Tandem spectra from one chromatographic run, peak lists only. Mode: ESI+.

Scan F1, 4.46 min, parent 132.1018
strong (>20%) at m/z 86.098,132.104.
weak (<20%) at m/z 97.036.

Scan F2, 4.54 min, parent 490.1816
strong (>20%) at m/z 307.243,333.176,351.183,353.250,369.197,370.200,387.200,389.270,449.151,467.163.

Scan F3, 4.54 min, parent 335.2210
strong (>20%) at m/z 299.204,315.212,317.211,335.218.
weak (<20%) at m/z 107.993,149.010,194.065,232.141,254.103,268.122.

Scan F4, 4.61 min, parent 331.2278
strong (>20%) at m/z 81.070,173.132,213.131,309.678,310.162,316.191,331.224.
weak (<20%) at m/z 131.089,158.154,255.207.

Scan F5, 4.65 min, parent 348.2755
strong (>20%) at m/z 348.272.
weak (<20%) at m/z 95.086,123.083,147.120,221.138,257.139,266.250,295.210,313.210,330.265.

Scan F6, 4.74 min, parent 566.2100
strong (>20%) at m/z 409.208,427.217,445.226,446.229,525.184,543.195,544.198.
weak (<20%) at m/z 410.206,463.238,545.194.

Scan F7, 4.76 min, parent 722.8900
strong (>20%) at m/z 86.099,159.093,722.887.
weak (<20%) at m/z 102.057,120.080,141.098,260.193,300.150,355.255,397.212.

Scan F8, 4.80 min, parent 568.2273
strong (>20%) at m/z 393.211,411.220,412.223,429.232,447.243,527.200,545.206,546.209.
weak (<20%) at m/z 430.237,528.205.

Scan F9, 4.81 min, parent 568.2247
strong (>20%) at m/z 393.209,411.220,429.233,447.239,527.199,545.210,546.211.
weak (<20%) at m/z 412.225,528.201,547.212.

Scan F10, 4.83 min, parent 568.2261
strong (>20%) at m/z 393.210,411.220,429.230,447.244,527.199,528.202,545.210.
weak (<20%) at m/z 412.225,509.190,546.213.

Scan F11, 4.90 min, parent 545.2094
strong (>20%) at m/z 355.261,356.268,373.272,393.215,411.226,427.186,429.229,429.307,527.199,545.209.

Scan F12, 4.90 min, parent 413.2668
strong (>20%) at m/z 413.268.
weak (<20%) at m/z 119.091,129.103,146.118,223.088,234.160,253.142,255.214,295.226,380.290.

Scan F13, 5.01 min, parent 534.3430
strong (>20%) at m/z 362.231,534.341.
weak (<20%) at m/z 142.939,344.220,345.223,363.240,447.244,483.262,511.262,531.345.

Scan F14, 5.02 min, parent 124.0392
strong (>20%) at m/z 124.040.
weak (<20%) at m/z 88.121.

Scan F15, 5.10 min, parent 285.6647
strong (>20%) at m/z 206.114,215.119,224.125,233.131,242.135,251.142,260.149,263.153,272.156.
weak (<20%) at m/z 225.120.

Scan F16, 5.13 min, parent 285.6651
strong (>20%) at m/z 206.114,215.120,224.124,233.130,242.135,251.141,260.145,263.152,272.155.
weak (<20%) at m/z 274.155.

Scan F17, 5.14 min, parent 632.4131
strong (>20%) at m/z 355.259,356.267,373.266,374.274,411.227,447.240,463.240,465.255,614.914,632.411.

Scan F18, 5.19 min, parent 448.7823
strong (>20%) at m/z 355.265,373.274,391.281,392.249,419.261,428.274,429.230,437.276,437.778,447.243.

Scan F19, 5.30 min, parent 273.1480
strong (>20%) at m/z 111.083,190.096,215.129,222.099,223.118,224.124,228.174,232.120,250.130,263.148.

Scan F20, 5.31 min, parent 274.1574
strong (>20%) at m/z 174.812,196.096,215.122,224.121,233.130,242.139,251.102,254.151,264.158,272.152.

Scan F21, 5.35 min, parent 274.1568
strong (>20%) at m/z 109.101,141.004,195.139,215.124,224.131,233.132,239.179,256.162,263.157,272.148.

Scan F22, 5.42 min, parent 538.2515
strong (>20%) at m/z 502.230,538.250.
weak (<20%) at m/z 110.071,498.995,503.230,518.195,518.307,520.240,521.241,535.352.

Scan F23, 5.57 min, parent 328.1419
strong (>20%) at m/z 238.112,268.123,298.130,328.142.
weak (<20%) at m/z 123.119,194.088,202.104,215.112,245.127,285.965.

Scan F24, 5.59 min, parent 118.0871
strong (>20%) at m/z 118.087.
weak (<20%) at m/z 99.975,100.077.

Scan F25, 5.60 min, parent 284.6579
strong (>20%) at m/z 85.070,171.119,214.111,223.118,232.121,241.125,253.135,273.148,277.088.
weak (<20%) at m/z 231.808.

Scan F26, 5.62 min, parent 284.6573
strong (>20%) at m/z 190.093,209.118,215.122,223.118,224.125,232.121,241.129,250.132,253.130,257.247.

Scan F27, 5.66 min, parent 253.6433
strong (>20%) at m/z 157.018,161.078,196.104,206.115,215.117,217.075,224.123,229.075,233.142,242.135.

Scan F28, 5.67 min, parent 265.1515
strong (>20%) at m/z 206.112,215.120,224.125,233.129,242.134,251.140,254.145,263.149.
weak (<20%) at m/z 225.124,245.139.

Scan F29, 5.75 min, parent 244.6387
strong (>20%) at m/z 215.123,224.124,233.131,242.136.
weak (<20%) at m/z 170.079,183.086,185.133,196.089,197.103,203.058.

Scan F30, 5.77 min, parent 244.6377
strong (>20%) at m/z 224.126,233.131,242.135.
weak (<20%) at m/z 107.083,143.814,169.097,170.083,197.114,215.101,241.123.

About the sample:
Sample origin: Mus musculus
Mass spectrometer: maXis
This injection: time: 11 months; extract: ethanol-water (9:1); method: reverse phase C18, ESI positive, maXis Impact HD; health: NASH, obesity, HCC; treatment: high-fat diet; antibiotics: none; genotype: wild type; material: feces; strain: C57Bl/6
Title: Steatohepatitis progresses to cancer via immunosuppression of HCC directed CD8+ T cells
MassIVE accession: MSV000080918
